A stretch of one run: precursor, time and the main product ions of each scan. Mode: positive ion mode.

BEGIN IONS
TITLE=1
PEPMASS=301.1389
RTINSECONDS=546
131.0682 519
143.8769 528
149.1019 424
158.0950 443
160.1135 405
162.0030 462
182.0974 811
185.1177 584
186.1513 415
196.1142 396
198.1294 415
204.1760 829
212.1453 688
212.2346 999
241.1696 396
255.1908 434
260.2393 471
299.2064 434
END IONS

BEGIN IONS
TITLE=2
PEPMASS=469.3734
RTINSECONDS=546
107.0852 419
129.9858 392
169.1483 357
171.1188 375
177.1623 428
187.1411 419
207.1360 446
233.2181 366
253.0934 384
253.2517 348
255.9321 490
266.2003 375
306.0667 401
331.6517 339
340.2540 446
350.2243 500
436.3418 339
467.3827 999
END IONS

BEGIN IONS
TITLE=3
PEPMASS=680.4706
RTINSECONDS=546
185.0801 358
307.1144 321
352.9301 321
368.3435 371
381.2440 358
383.1338 710
439.2041 886
440.2072 484
495.2654 999
496.2745 968
551.3053 452
551.3346 685
552.3134 647
560.0892 333
607.3898 565
608.3975 339
661.4469 308
677.4373 490
END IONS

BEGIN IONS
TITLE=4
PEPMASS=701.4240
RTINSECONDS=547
120.0880 268
158.9623 525
177.1649 280
205.1640 320
226.9496 931
427.0327 274
526.3394 308
589.2929 331
611.4236 331
629.3359 457
644.2118 303
644.3740 422
645.3677 817
646.3440 434
647.6567 360
652.3558 268
698.9765 371
701.4229 999
END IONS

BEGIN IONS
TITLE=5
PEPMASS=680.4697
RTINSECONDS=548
147.1228 341
160.1084 317
190.1591 311
200.1206 293
226.9521 335
230.1882 359
268.2207 335
333.1793 335
383.1376 383
384.1468 305
416.3446 299
439.1949 520
495.2649 933
551.3240 999
552.3238 353
552.3352 437
607.3839 574
678.4484 311
END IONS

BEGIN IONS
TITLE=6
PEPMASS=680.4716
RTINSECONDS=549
191.0356 288
213.1458 282
226.9397 319
247.0562 411
327.0603 294
338.3436 331
366.9044 349
377.1584 307
382.3754 294
383.1433 564
439.2042 730
495.2621 674
496.2547 356
496.2723 288
551.3396 999
567.3190 399
574.6482 374
677.4402 288
END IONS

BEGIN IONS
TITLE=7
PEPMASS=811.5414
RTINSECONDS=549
99.0740 512
149.9488 525
158.9637 999
222.8372 640
226.9542 679
242.9283 525
286.9814 538
293.8603 538
303.8697 627
304.9358 551
335.8111 627
491.5358 538
500.7662 794
523.3525 551
545.3582 576
635.4062 615
773.5631 525
808.2225 602
END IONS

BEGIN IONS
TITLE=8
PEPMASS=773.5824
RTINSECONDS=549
160.8926 323
173.0927 299
185.2398 305
203.1476 286
205.1411 286
213.1516 311
216.9256 280
217.1572 299
219.1724 999
220.1712 566
293.2226 268
417.2466 268
442.7385 286
509.3387 347
524.6921 317
561.3283 366
770.5324 280
773.5895 889
END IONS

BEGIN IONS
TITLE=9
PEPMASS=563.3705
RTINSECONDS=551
112.1445 418
158.9644 395
184.8905 310
211.1339 325
222.7480 302
239.1767 310
247.1844 356
265.9501 333
294.9258 410
358.7569 294
433.9415 325
502.4244 372
523.3906 341
524.3815 527
525.2986 349
529.9620 310
561.3922 318
563.3770 999
END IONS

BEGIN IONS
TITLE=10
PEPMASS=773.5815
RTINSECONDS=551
129.9788 255
133.1063 280
158.1624 270
185.1341 331
219.1706 999
220.1796 403
293.1271 255
303.1774 270
414.9242 245
423.2692 229
469.3396 235
471.3684 250
485.9079 250
585.4194 235
620.3790 265
623.2278 245
659.4564 260
773.5707 464
END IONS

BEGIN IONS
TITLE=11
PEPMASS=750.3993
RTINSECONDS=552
233.1906 131
238.9090 149
255.7568 154
301.1245 126
331.1391 217
333.0654 172
431.1226 131
523.2296 159
534.8624 124
544.1828 144
583.4129 131
693.3445 278
695.3261 187
695.3602 202
709.3766 999
710.3911 444
711.3839 386
713.4038 159
END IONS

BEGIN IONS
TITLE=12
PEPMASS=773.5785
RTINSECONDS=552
94.0668 224
96.1225 210
108.0761 196
109.0737 205
163.1983 274
190.0822 205
197.0632 210
203.1447 196
219.1721 401
226.9473 201
243.1827 210
262.8883 192
391.9626 214
494.6827 292
509.3321 278
658.4397 205
698.9852 251
773.5857 999
END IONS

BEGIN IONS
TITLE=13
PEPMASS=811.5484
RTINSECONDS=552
149.1091 924
155.9623 791
184.8824 791
190.0877 811
226.9474 791
236.9349 735
277.2168 999
314.1983 735
389.2641 698
441.3115 773
509.2782 811
538.8008 773
607.3796 754
612.7432 773
628.6309 698
678.6699 678
769.5106 678
809.9819 754
END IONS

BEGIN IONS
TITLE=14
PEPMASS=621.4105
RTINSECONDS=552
72.9858 178
121.0976 165
123.1145 141
131.9606 169
136.9083 165
141.9898 135
144.9268 129
164.1940 147
182.0757 126
294.1982 141
350.8203 117
365.0614 132
367.3010 123
395.2679 126
579.4103 138
586.1902 141
619.5861 123
621.4175 999
END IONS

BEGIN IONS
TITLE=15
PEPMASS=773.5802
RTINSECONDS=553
140.0610 175
187.1437 142
203.1302 149
219.1749 611
288.9878 171
340.8267 153
383.1971 168
400.7955 194
439.8534 138
469.4474 164
509.3350 291
510.3389 153
511.3554 171
637.5303 160
671.4455 164
730.3023 157
771.6378 205
773.5875 999
END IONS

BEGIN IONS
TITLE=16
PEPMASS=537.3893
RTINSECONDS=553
107.0831 795
142.0965 999
182.9012 877
184.8932 897
222.1514 755
245.7908 877
256.2759 897
274.8029 897
282.2916 877
283.1102 775
314.1984 795
330.8871 836
336.8076 755
373.7991 877
393.2010 999
447.2858 979
483.3403 836
534.8348 979
END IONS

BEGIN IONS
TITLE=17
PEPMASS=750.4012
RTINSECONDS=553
103.9975 256
241.0396 241
387.2012 241
408.7483 261
505.1810 256
523.9310 272
524.1953 309
527.6461 272
543.6304 246
581.7747 298
598.6893 251
653.3728 261
709.3752 999
709.4647 256
710.3690 261
711.3161 246
711.3737 539
713.3743 261
END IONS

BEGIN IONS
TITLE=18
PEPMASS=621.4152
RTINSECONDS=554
123.1101 206
123.8687 216
184.8847 178
198.9397 178
245.1016 178
269.2452 249
280.1308 169
320.8448 192
360.2930 272
360.9129 188
418.7035 206
439.0857 183
439.3735 192
535.6730 225
553.3074 253
581.4594 305
619.5009 178
621.4195 999
END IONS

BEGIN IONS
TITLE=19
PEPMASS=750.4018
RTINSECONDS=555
163.1042 401
248.1116 393
287.0995 354
369.3485 330
385.1477 338
387.2090 362
412.0062 338
432.7358 315
487.1987 440
536.7238 330
600.7609 362
646.3908 362
693.3397 724
709.3770 692
710.3625 677
710.4221 354
711.3698 999
712.3742 425
END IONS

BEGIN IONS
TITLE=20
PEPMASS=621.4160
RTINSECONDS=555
107.0707 525
173.0743 692
175.1228 525
177.1118 525
179.1121 448
215.1527 577
294.9189 525
326.3084 474
342.7549 448
360.9053 435
371.2521 628
419.8894 602
429.6567 448
431.0771 692
433.2784 538
468.3871 423
469.7709 512
621.4081 999
END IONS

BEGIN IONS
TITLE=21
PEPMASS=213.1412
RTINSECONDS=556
121.0276 401
134.0841 366
143.0615 384
143.1329 80
156.0892 348
170.0897 428
174.9623 178
176.8842 473
176.9371 401
182.0141 330
182.1027 285
183.0950 999
185.1126 357
202.0201 384
END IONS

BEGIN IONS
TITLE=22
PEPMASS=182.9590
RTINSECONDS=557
98.9610 999
99.9377 439
116.9721 406
122.0677 209
126.9638 362
128.0460 417
130.9474 384
140.9576 527
143.9616 55
158.0949 615
170.0944 230
175.2204 373
END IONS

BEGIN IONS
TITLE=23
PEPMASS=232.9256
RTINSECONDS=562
96.9497 572
112.9278 385
122.1446 510
123.0769 510
130.0900 458
130.9336 375
140.9174 343
140.9906 458
142.8757 520
158.9217 999
159.9295 427
160.9077 437
164.9318 468
171.8562 343
177.9020 343
190.1397 541
202.8724 437
212.9191 406
END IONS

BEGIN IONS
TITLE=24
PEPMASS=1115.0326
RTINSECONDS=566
171.9762 97
176.0232 117
192.0137 88
194.0016 85
194.0353 999
194.1485 100
195.0258 93
196.0313 495
202.0143 88
226.9502 97
248.1648 110
547.1908 100
604.8753 110
659.0115 124
938.9297 90
944.0170 90
969.4058 85
1070.7772 151
END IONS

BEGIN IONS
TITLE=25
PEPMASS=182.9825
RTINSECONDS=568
97.9670 999
98.9624 373
98.9789 278
99.9377 365
101.0671 270
101.9496 436
102.9467 531
113.9603 254
114.9536 317
116.9286 412
116.9718 341
118.9432 333
126.9719 317
137.9583 238
142.0704 317
168.0626 285
170.0632 373
180.9227 396
END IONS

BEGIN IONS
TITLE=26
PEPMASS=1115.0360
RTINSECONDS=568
158.9720 100
163.1068 85
177.0244 78
194.0335 999
195.0410 198
196.0338 460
197.0378 78
204.0336 74
206.0287 163
475.3438 82
604.9540 78
671.3939 109
756.9295 82
856.2366 98
898.3325 72
948.9592 74
967.7771 76
984.7988 82
END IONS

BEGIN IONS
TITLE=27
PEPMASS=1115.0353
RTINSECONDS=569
69.9471 70
134.9729 82
149.9416 124
174.0027 104
179.0083 60
190.0988 59
192.0119 74
193.1101 75
194.0338 999
195.0456 62
195.0928 65
196.0307 439
202.0117 59
204.0281 129
681.0888 70
839.5685 67
867.2040 60
944.0119 69
END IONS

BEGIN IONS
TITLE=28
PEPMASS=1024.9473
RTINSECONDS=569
176.0196 462
194.0351 445
690.7796 395
737.9066 336
739.9031 369
770.4996 378
809.3198 361
843.6219 336
890.5468 302
898.8640 353
944.9872 294
962.7316 294
983.9214 319
1001.9366 999
1002.9456 294
1003.9446 353
1004.9643 302
1013.9125 504
END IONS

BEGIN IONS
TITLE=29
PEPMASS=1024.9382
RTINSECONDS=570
93.1043 315
320.8878 326
603.8924 347
735.9128 305
738.6367 410
780.9215 315
800.6569 442
816.0323 410
847.5229 305
902.0534 410
926.9480 400
943.9755 315
983.9449 484
1001.9225 368
1003.9273 999
1004.9517 389
1011.8854 368
1011.9753 337
END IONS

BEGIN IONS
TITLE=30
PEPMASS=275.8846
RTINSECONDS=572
105.9676 424
109.0986 444
149.9172 474
163.9060 575
165.9015 605
177.9068 464
178.9181 999
179.8695 484
179.9629 434
183.9084 908
185.9259 464
189.8902 454
197.2282 424
198.9286 827
201.9245 434
206.8323 464
213.8701 434
237.1495 545
END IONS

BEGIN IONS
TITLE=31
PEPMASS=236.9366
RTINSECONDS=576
101.9501 406
130.9063 339
131.9194 390
149.9171 432
152.0374 550
154.9299 390
160.9065 440
162.9796 415
165.8661 356
165.9032 415
168.1658 398
168.9229 999
169.9722 415
170.0475 440
185.9330 372
204.9301 347
208.1166 356
234.9231 372
END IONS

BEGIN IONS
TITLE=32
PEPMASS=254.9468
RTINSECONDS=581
120.0552 622
131.9218 632
158.9847 367
160.9074 489
165.9023 438
167.0785 948
167.9209 459
168.9257 520
178.9190 999
184.9150 459
186.9424 744
198.9315 795
203.9372 387
213.9284 530
216.9269 459
224.1437 540
235.0486 418
239.1462 459
END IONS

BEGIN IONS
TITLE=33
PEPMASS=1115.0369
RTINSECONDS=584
178.9203 126
192.0134 139
193.8686 110
194.0330 999
195.0426 135
195.0899 101
196.0311 539
196.1310 158
197.0381 117
199.0941 139
202.0172 227
417.1246 101
468.3396 139
577.1605 107
641.7081 183
780.5149 113
943.9316 158
958.5974 145
END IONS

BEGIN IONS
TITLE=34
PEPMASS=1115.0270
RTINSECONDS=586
73.0913 96
91.0911 100
172.9148 91
174.0117 80
179.1868 98
193.0051 82
194.0334 999
195.0325 80
196.0324 381
196.0922 103
197.0268 114
213.0123 71
361.8401 84
386.4655 169
790.5571 73
794.6533 68
915.0303 96
943.8896 94
END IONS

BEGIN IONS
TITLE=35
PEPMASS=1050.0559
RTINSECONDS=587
47.9037 648
115.0923 701
129.0494 999
479.9116 754
499.2888 543
507.2861 771
537.4437 929
544.2714 561
702.7955 526
751.3219 648
851.4330 683
855.6838 824
858.6558 386
872.0170 473
879.6688 736
884.1138 911
922.9648 754
957.0028 859
END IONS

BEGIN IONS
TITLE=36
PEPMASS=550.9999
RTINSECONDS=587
95.0156 335
113.9583 365
115.9586 999
123.1123 292
184.9583 401
247.9362 284
299.9342 299
324.8362 452
324.9402 321
339.9529 284
377.4602 489
389.8771 460
390.8013 314
395.9926 292
397.8167 321
425.7957 335
448.2927 321
482.9905 292
END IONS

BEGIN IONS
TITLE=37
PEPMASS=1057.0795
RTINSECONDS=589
58.9551 406
136.0711 950
141.0639 349
158.9619 300
421.7185 439
424.8471 317
505.3196 366
603.7697 325
709.1357 292
738.7227 276
750.9503 341
757.0278 268
770.0847 284
789.1523 300
840.8370 317
875.3580 276
880.3058 284
943.9890 999
END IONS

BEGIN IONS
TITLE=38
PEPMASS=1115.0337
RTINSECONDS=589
91.0036 130
168.0858 159
192.0190 173
193.8875 94
194.0346 999
196.0313 685
197.0352 141
221.1526 105
587.3134 177
741.5872 148
758.5669 144
893.6077 148
911.6189 177
921.7793 159
968.2537 97
991.4996 105
1001.9623 94
1004.6165 112
END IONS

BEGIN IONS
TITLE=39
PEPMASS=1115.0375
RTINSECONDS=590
154.9647 109
165.0010 85
176.0090 109
177.0060 141
191.1045 101
192.0191 125
194.0335 999
196.0326 179
197.0353 85
197.1108 91
206.0287 133
549.4611 149
607.0071 112
857.3671 83
859.2506 125
920.4086 83
944.0117 109
984.1683 99
END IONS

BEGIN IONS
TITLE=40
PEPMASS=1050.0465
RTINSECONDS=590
115.0807 398
129.0501 999
173.9921 349
699.7487 407
742.6613 485
786.7224 689
814.6283 330
874.4813 340
896.2936 291
897.8615 349
911.6194 475
915.8250 301
916.9396 330
923.9203 320
928.8940 359
939.6198 310
944.3726 310
1014.5145 271
END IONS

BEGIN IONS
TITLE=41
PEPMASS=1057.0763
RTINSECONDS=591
473.6794 309
477.4078 262
617.6807 262
727.6214 254
733.6958 238
761.6030 270
765.2107 317
829.9135 301
860.2550 436
892.5560 214
901.4263 349
913.5201 293
924.9013 206
925.9004 293
944.0029 999
944.9704 293
981.2053 301
1022.0162 262
END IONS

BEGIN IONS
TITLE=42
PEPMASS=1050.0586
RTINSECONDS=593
114.1007 539
129.0503 999
586.0798 270
586.3448 79
659.9937 214
686.6844 246
718.6292 190
723.7445 190
773.0488 198
778.1597 246
863.4568 198
869.5268 341
892.5616 182
921.9796 182
924.5378 190
944.0120 270
952.0157 278
979.7029 198
END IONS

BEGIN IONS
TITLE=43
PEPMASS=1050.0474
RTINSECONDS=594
118.0549 146
129.0509 999
130.0515 276
218.8854 114
363.4244 309
618.7890 284
623.7551 227
631.4290 292
634.0526 122
642.7629 309
702.8323 268
894.0547 292
921.9976 260
922.0519 268
941.6345 276
968.4774 195
994.4921 211
1020.4256 211
END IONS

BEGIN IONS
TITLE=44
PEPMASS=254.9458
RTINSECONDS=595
83.0783 434
116.9309 353
140.9245 383
156.8960 555
160.9103 424
165.9048 464
177.9075 434
181.9174 343
183.1059 444
183.9064 404
184.0768 363
186.9347 484
188.9069 434
198.9258 999
213.9138 464
216.9433 434
220.8599 343
234.9478 394
END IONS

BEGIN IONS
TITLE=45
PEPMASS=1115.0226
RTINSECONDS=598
74.9820 211
107.9685 222
150.9913 139
176.0195 190
192.1017 157
194.0321 999
195.0382 241
196.0336 237
197.0436 146
198.0423 204
430.0693 142
682.8608 197
727.6205 193
813.5943 142
858.7660 208
923.1274 160
1016.7849 131
1029.9908 139
END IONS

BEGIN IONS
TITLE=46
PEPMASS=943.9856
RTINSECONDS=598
211.1513 488
250.1821 392
388.3379 690
404.8623 476
446.1500 309
450.6555 500
461.9351 416
599.6735 488
603.6281 440
664.6599 380
667.8401 452
671.9975 464
770.7092 297
809.4836 678
823.6459 440
839.8276 595
856.9823 380
943.9986 999
END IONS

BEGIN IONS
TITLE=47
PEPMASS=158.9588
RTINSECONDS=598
88.9495 999
116.9782 799
121.0604 280
123.0339 100
133.9780 779
134.0633 939
134.9405 779
END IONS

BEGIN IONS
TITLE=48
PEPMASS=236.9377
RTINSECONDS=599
90.0303 326
132.9020 579
138.9584 547
150.9109 494
155.9698 442
160.9027 368
162.9136 400
165.9027 999
166.9601 484
168.9178 494
179.9095 368
180.9200 400
188.9287 505
198.9538 536
201.9295 547
206.9840 641
215.1439 431
218.8735 463
END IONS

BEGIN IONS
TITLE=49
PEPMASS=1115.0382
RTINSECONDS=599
162.9848 280
174.0104 393
176.0275 186
192.1128 273
194.0340 999
196.0270 480
197.1135 193
199.0942 246
204.0052 173
521.4283 246
635.6621 153
698.0647 260
815.6169 293
815.7988 140
839.4700 173
867.7899 286
943.9931 213
1049.4438 146
END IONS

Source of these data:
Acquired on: maXis
Study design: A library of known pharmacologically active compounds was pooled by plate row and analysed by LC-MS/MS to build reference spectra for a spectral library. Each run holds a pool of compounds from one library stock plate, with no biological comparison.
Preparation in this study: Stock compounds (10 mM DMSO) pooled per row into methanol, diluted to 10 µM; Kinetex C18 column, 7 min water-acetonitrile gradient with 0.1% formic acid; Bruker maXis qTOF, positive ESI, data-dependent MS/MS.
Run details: run type: standard; extract: methanol; dose: 10 µM
Data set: NIH Pharmacologically Active Library
